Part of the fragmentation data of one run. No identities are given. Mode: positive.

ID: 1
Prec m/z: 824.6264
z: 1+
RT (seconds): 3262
#m/z (Th)	Height
184.0289	16.5
221.9023	7.6
464.2971	3.7
465.4083	2.6
519.8441	3.4
611.7411	9.8
625.5472	64.6
639.6059	100.0
641.4578	9.0
683.6329	11.3
698.6882	2.6
723.6840	10.6
726.6669	5.7
739.6050	2.3
742.5791	34.0
765.5276	22.6
766.6051	51.1
806.7336	11.9

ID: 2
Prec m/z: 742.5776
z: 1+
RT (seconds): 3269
#m/z (Th)	Height
184.0042	50.1
476.4039	2.2
502.4806	1.1
601.5784	100.0
602.3140	2.7
681.6809	4.1
682.5552	38.9
683.5309	19.2

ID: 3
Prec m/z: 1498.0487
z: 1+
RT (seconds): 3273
#m/z (Th)	Height
718.7400	12.2
731.6709	27.2
732.6566	76.6
746.7018	8.8
748.6902	8.7
749.6066	10.6
750.6154	5.2
766.6478	100.0
767.7068	28.6
780.6938	16.3
781.7121	7.5
782.6586	3.8
792.7321	6.2
793.7172	4.0
794.7273	5.3
949.7651	45.6
950.7421	36.3
1439.2279	9.7

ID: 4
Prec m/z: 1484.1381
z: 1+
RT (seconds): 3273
#m/z (Th)	Height
716.6519	1.6
717.8558	6.6
718.6330	100.0
732.6545	11.4
766.6249	74.4
767.6068	3.8
768.6743	1.9
780.6482	13.8
792.7533	1.2
803.8245	1.1
901.7036	3.8
949.6351	8.0
1425.0659	5.4

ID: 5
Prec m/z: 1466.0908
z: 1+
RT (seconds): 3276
#m/z (Th)	Height
692.4260	6.8
718.6414	39.5
719.6468	48.5
720.5796	37.8
731.2131	11.1
732.0049	35.6
732.7544	77.1
733.6469	9.3
734.6378	100.0
735.5973	58.7
746.7228	31.8
747.6775	56.6
748.6671	26.0
749.7067	7.0
760.6913	7.4
917.6556	71.7
918.7301	50.9
1407.1139	9.6

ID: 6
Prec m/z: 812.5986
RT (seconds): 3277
#m/z (Th)	Height
125.0000	1.9
184.0735	100.0
185.0772	18.1
186.0780	5.2
207.9984	11.5
393.1586	1.0
605.5512	3.5
627.5345	1.7

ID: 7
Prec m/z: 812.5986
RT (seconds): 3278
#m/z (Th)	Height
184.0218	82.2
185.0225	17.4
186.0386	4.8
207.9978	12.0
341.4238	1.8
393.2448	4.4
523.4793	1.5
529.3058	1.1
605.6768	9.0
613.6747	1.4
627.6344	100.0
671.5010	1.6
689.5179	10.5
714.6221	4.3
725.6404	11.1
753.6073	7.1
794.7536	1.4

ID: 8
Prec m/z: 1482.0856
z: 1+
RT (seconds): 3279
#m/z (Th)	Height
716.6630	75.3
730.7625	11.3
734.6976	11.2
735.7051	48.9
736.6190	21.2
740.6177	11.9
745.7323	8.8
746.9182	28.5
747.7514	38.1
748.7311	26.9
749.6415	6.7
760.7015	6.5
761.7636	7.2
764.6594	10.2
766.6738	100.0
899.8108	9.7
949.5476	9.4
1123.7047	5.8

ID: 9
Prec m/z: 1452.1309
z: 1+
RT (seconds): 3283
#m/z (Th)	Height
718.6103	100.0
719.5986	30.4
732.6614	10.4
733.7885	6.6
734.6179	58.0
735.5918	20.9
748.6174	12.0
749.6182	4.4
819.6544	1.2
901.6770	3.3
902.6648	1.2
917.6359	8.6
918.6479	3.5
1393.0485	3.2
1394.0492	2.7

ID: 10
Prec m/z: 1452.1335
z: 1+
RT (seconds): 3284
#m/z (Th)	Height
716.7377	3.2
717.8339	6.1
718.6974	100.0
719.6747	3.6
732.7247	11.3
734.0387	3.2
734.6957	61.9
735.6768	5.5
748.6818	14.3
749.6955	1.3
901.7723	3.0
917.7817	7.9
1393.1912	5.1

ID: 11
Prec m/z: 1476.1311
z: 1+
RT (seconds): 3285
#m/z (Th)	Height
502.4976	2.0
718.7338	2.3
719.6913	2.3
734.6875	97.9
735.7025	88.0
742.6831	100.0
743.6665	95.5
744.6845	1.4
748.6857	14.4
749.6921	12.0
756.6936	12.2
757.6973	12.2
758.6344	1.3
917.7648	6.3
918.7478	8.0
925.7207	4.3
926.7618	4.8
1418.1539	10.5

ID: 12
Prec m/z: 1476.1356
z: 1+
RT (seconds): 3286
#m/z (Th)	Height
718.6616	2.3
734.6547	89.1
735.2805	2.7
742.6626	100.0
743.5818	1.1
748.7042	13.1
756.7091	12.1
758.6870	1.3
917.7384	7.6
925.7603	4.6
1417.1754	5.6

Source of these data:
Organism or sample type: Homo sapiens
Mass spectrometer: LTQ Orbitrap Velos
Study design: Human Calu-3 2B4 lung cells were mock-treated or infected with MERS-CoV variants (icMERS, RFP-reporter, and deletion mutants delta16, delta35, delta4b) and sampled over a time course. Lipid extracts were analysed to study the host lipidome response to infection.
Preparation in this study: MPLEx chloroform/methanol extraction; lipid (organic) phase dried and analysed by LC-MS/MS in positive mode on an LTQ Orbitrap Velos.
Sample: time: 12 hours; treatment: MERS-CoV delta4b mutant infection; method: lipidomics, positive mode; material: Calu-3 2B4 cells
Dataset: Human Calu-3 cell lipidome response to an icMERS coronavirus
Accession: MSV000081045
